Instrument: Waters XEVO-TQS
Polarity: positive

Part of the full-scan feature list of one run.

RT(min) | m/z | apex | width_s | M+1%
7.07 | 131.829 | 1.3e8 | 18 | -
7.07 | 131.766 | 1.3e8 | 18 | -
7.07 | 131.703 | 1.3e8 | 18 | -
7.07 | 131.640 | 1.3e8 | 18 | -
7.07 | 131.577 | 1.3e8 | 16 | -
7.07 | 131.514 | 1.3e8 | 12 | -
7.07 | 133.215 | 1.3e8 | 8 | -
7.07 | 133.089 | 1.3e8 | 8 | -
7.07 | 133.026 | 1.3e8 | 8 | -
7.07 | 132.963 | 1.3e8 | 8 | -
7.07 | 132.459 | 1.3e8 | 12 | -
7.07 | 132.396 | 1.3e8 | 14 | -
7.07 | 132.333 | 1.3e8 | 18 | -
7.07 | 132.270 | 1.3e8 | 18 | -
7.07 | 132.207 | 1.3e8 | 18 | -
7.07 | 132.144 | 1.3e8 | 18 | -
7.07 | 132.900 | 1.3e8 | 6 | -
7.07 | 169.771 | 1.3e8 | 10 | -
7.07 | 170.212 | 1.3e8 | 10 | -
7.07 | 170.149 | 1.3e8 | 10 | -
7.07 | 170.086 | 1.3e8 | 10 | -
7.07 | 170.023 | 1.3e8 | 10 | -
7.07 | 169.960 | 1.3e8 | 10 | 21
7.07 | 169.897 | 1.3e8 | 10 | -
7.07 | 169.834 | 1.3e8 | 10 | -
7.07 | 133.152 | 1.3e8 | 8 | -
7.07 | 132.837 | 1.3e8 | 8 | -
7.07 | 169.708 | 1.3e8 | 10 | -
7.07 | 132.774 | 1.3e8 | 6 | -
7.07 | 133.278 | 1.3e8 | 6 | -
7.07 | 132.711 | 1.3e8 | 6 | -
7.07 | 170.275 | 1.3e8 | 10 | -
7.07 | 169.645 | 1.3e8 | 10 | -
7.07 | 132.648 | 1.3e8 | 6 | -
7.07 | 133.341 | 1.3e8 | 8 | -
7.07 | 132.522 | 1.3e8 | 8 | -
7.07 | 169.582 | 1.2e8 | 8 | -
7.07 | 90.103 | 1.2e8 | 6 | -
7.07 | 90.040 | 1.1e8 | 6 | -
7.07 | 132.585 | 1.1e8 | 6 | -
7.07 | 89.977 | 1.1e8 | 6 | -
7.07 | 90.166 | 1.1e8 | 6 | -
7.07 | 90.229 | 1.1e8 | 6 | -
7.07 | 169.518 | 1.1e8 | 8 | -
7.07 | 89.851 | 1.1e8 | 6 | -
7.07 | 89.788 | 1.0e8 | 6 | -
7.07 | 89.914 | 1.0e8 | 6 | -
7.07 | 170.338 | 9.9e7 | 8 | -
7.07 | 90.292 | 9.5e7 | 6 | -
7.07 | 89.725 | 9.1e7 | 6 | -
7.07 | 133.404 | 8.2e7 | 6 | -
7.07 | 169.455 | 6.7e7 | 8 | -
7.07 | 170.401 | 5.1e7 | 8 | -
7.07 | 114.181 | 4.6e7 | 8 | -
7.07 | 114.118 | 4.4e7 | 12 | -
7.07 | 113.866 | 4.3e7 | 8 | -
7.07 | 113.992 | 4.2e7 | 10 | -
7.07 | 114.244 | 4.2e7 | 12 | -
7.07 | 114.055 | 4.2e7 | 8 | -
7.07 | 113.929 | 4.1e7 | 8 | -
7.07 | 113.803 | 3.9e7 | 12 | -
7.07 | 114.307 | 3.8e7 | 12 | -
7.07 | 113.740 | 3.7e7 | 10 | -
7.07 | 152.060 | 3.7e7 | 8 | -
7.07 | 152.186 | 3.7e7 | 8 | -
7.07 | 151.997 | 3.6e7 | 8 | -
7.07 | 152.123 | 3.4e7 | 8 | -
7.07 | 113.677 | 3.3e7 | 10 | -
7.07 | 151.745 | 3.3e7 | 8 | -
7.14 | 333.685 | 1.3e8 | 594 | -
7.14 | 361.601 | 1.3e8 | 610 | -
7.17 | 458.449 | 1.3e8 | 574 | -
7.17 | 304.572 | 1.3e8 | 576 | -
7.17 | 303.690 | 1.3e8 | 580 | -
7.17 | 319.003 | 1.3e8 | 10 | -
7.17 | 361.664 | 1.3e8 | 564 | -
7.17 | 318.940 | 1.3e8 | 10 | -
7.17 | 319.192 | 1.3e8 | 10 | -
7.17 | 319.129 | 1.3e8 | 10 | -
7.17 | 318.877 | 1.3e8 | 10 | 58
7.17 | 319.066 | 1.3e8 | 10 | -
7.17 | 281.129 | 1.3e8 | 10 | -
7.17 | 318.814 | 1.3e8 | 10 | -
7.17 | 281.066 | 1.3e8 | 10 | -
7.17 | 281.003 | 1.3e8 | 10 | 32
7.17 | 280.877 | 1.3e8 | 10 | -
7.17 | 281.192 | 1.3e8 | 10 | -
7.17 | 318.751 | 1.3e8 | 10 | -
7.17 | 281.255 | 1.3e8 | 10 | -
7.17 | 280.940 | 1.3e8 | 10 | 50
7.17 | 318.688 | 1.3e8 | 10 | -
7.17 | 319.255 | 1.3e8 | 10 | -
7.17 | 280.814 | 1.3e8 | 10 | -
7.17 | 318.624 | 1.3e8 | 10 | -
7.17 | 280.751 | 1.2e8 | 10 | -
7.17 | 280.688 | 1.2e8 | 10 | -
7.17 | 281.318 | 1.2e8 | 10 | -
7.17 | 318.561 | 1.2e8 | 10 | -
7.17 | 280.625 | 1.1e8 | 10 | -
7.17 | 319.318 | 1.1e8 | 10 | -
7.17 | 318.498 | 1.0e8 | 10 | -
7.17 | 281.381 | 9.6e7 | 10 | -
7.17 | 280.562 | 9.5e7 | 10 | -
7.17 | 280.499 | 7.0e7 | 10 | -
7.17 | 318.435 | 6.5e7 | 10 | -
7.20 | 458.197 | 1.3e8 | 572 | -
7.20 | 458.323 | 1.3e8 | 574 | -
7.20 | 458.386 | 1.3e8 | 578 | -
7.24 | 458.575 | 1.3e8 | 564 | -
7.24 | 458.512 | 1.3e8 | 570 | -
7.24 | 458.260 | 1.3e8 | 574 | -
7.24 | 458.008 | 1.3e8 | 566 | -
7.24 | 458.071 | 1.3e8 | 570 | -
7.24 | 458.134 | 1.3e8 | 568 | -
7.37 | 458.575 | 1.3e8 | 564 | -
7.37 | 458.008 | 1.3e8 | 566 | -
7.37 | 457.945 | 1.3e8 | 560 | -
7.50 | 258.758 | 1.3e8 | 8 | -
7.50 | 258.821 | 1.3e8 | 8 | -
7.50 | 258.884 | 1.3e8 | 8 | -
7.50 | 258.947 | 1.3e8 | 8 | -
7.50 | 259.010 | 1.3e8 | 8 | -
7.50 | 259.073 | 1.3e8 | 8 | -
7.50 | 259.136 | 1.3e8 | 8 | -
7.50 | 259.199 | 1.3e8 | 8 | -
7.50 | 259.262 | 1.3e8 | 8 | -
7.50 | 258.695 | 1.3e8 | 8 | -
7.50 | 259.325 | 1.3e8 | 8 | -
7.50 | 258.632 | 1.3e8 | 8 | -
7.50 | 258.569 | 1.2e8 | 8 | -
7.50 | 259.388 | 1.2e8 | 8 | -
7.50 | 264.051 | 9.6e7 | 10 | -
7.50 | 264.114 | 9.4e7 | 10 | -
7.50 | 264.177 | 9.3e7 | 10 | -
7.50 | 263.925 | 9.2e7 | 10 | 52
7.50 | 263.988 | 9.1e7 | 10 | 26
7.50 | 264.303 | 8.6e7 | 10 | -
7.50 | 263.862 | 8.6e7 | 10 | -
7.50 | 258.506 | 8.2e7 | 8 | -
7.50 | 263.799 | 8.2e7 | 10 | -
7.50 | 264.240 | 8.2e7 | 10 | -
7.50 | 263.736 | 8.1e7 | 10 | -
7.50 | 263.673 | 7.3e7 | 10 | -
7.50 | 263.610 | 6.7e7 | 10 | -
7.50 | 264.366 | 6.6e7 | 10 | -
7.50 | 263.547 | 5.7e7 | 10 | -
7.50 | 263.484 | 3.2e7 | 8 | -
7.54 | 458.575 | 1.3e8 | 564 | -
7.57 | 458.008 | 1.3e8 | 566 | -
7.60 | 303.690 | 1.3e8 | 580 | -
7.67 | 458.575 | 1.3e8 | 564 | -
7.67 | 458.071 | 1.3e8 | 570 | -
7.90 | 458.197 | 1.3e8 | 572 | -
7.90 | 458.134 | 1.3e8 | 568 | -
8.17 | 458.323 | 1.3e8 | 574 | -
8.17 | 458.386 | 1.3e8 | 578 | -
8.27 | 458.197 | 1.3e8 | 572 | -
8.27 | 458.260 | 1.3e8 | 574 | -
8.34 | 458.323 | 1.3e8 | 574 | -
8.34 | 458.449 | 1.3e8 | 574 | -
8.34 | 458.134 | 1.3e8 | 568 | -
8.37 | 303.690 | 1.3e8 | 580 | -
8.54 | 361.664 | 1.3e8 | 564 | -
8.61 | 458.512 | 1.3e8 | 570 | -
8.61 | 458.323 | 1.3e8 | 574 | -
8.77 | 361.664 | 1.3e8 | 564 | -
8.84 | 333.685 | 1.3e8 | 594 | -
9.01 | 304.572 | 1.3e8 | 576 | -
9.21 | 333.685 | 1.3e8 | 594 | -
9.34 | 361.664 | 1.3e8 | 564 | -
9.64 | 333.685 | 1.3e8 | 594 | -
9.71 | 303.690 | 1.3e8 | 580 | -
9.88 | 304.572 | 1.3e8 | 576 | -
10.21 | 303.690 | 1.3e8 | 580 | -
11.11 | 303.753 | 1.3e8 | 604 | -
11.11 | 304.509 | 1.3e8 | 614 | -
13.02 | 361.601 | 1.3e8 | 82 | 39
13.05 | 334.315 | 6.8e7 | 68 | -
13.05 | 361.916 | 5.7e7 | 52 | -
13.05 | 362.357 | 5.7e7 | 54 | -
13.05 | 362.483 | 5.1e7 | 52 | -
13.05 | 362.042 | 5.0e7 | 56 | -
13.05 | 362.546 | 4.6e7 | 56 | -
13.09 | 458.512 | 1.3e8 | 58 | 68
13.09 | 458.575 | 1.3e8 | 56 | 71
13.09 | 458.134 | 1.3e8 | 56 | -
13.09 | 458.197 | 1.3e8 | 58 | -
13.09 | 458.260 | 1.3e8 | 62 | -
13.09 | 458.323 | 1.3e8 | 58 | 84
13.09 | 458.386 | 1.3e8 | 62 | 74
13.09 | 458.449 | 1.3e8 | 60 | 70
13.09 | 458.008 | 1.3e8 | 54 | -
13.09 | 458.071 | 1.3e8 | 56 | -
13.09 | 457.945 | 1.3e8 | 54 | -
13.09 | 361.664 | 1.3e8 | 68 | 37
13.09 | 361.727 | 1.1e8 | 56 | 48
13.09 | 459.394 | 1.0e8 | 24 | -
13.09 | 457.693 | 8.7e7 | 24 | -
13.09 | 361.790 | 7.9e7 | 54 | 67
13.09 | 334.126 | 6.6e7 | 66 | 51
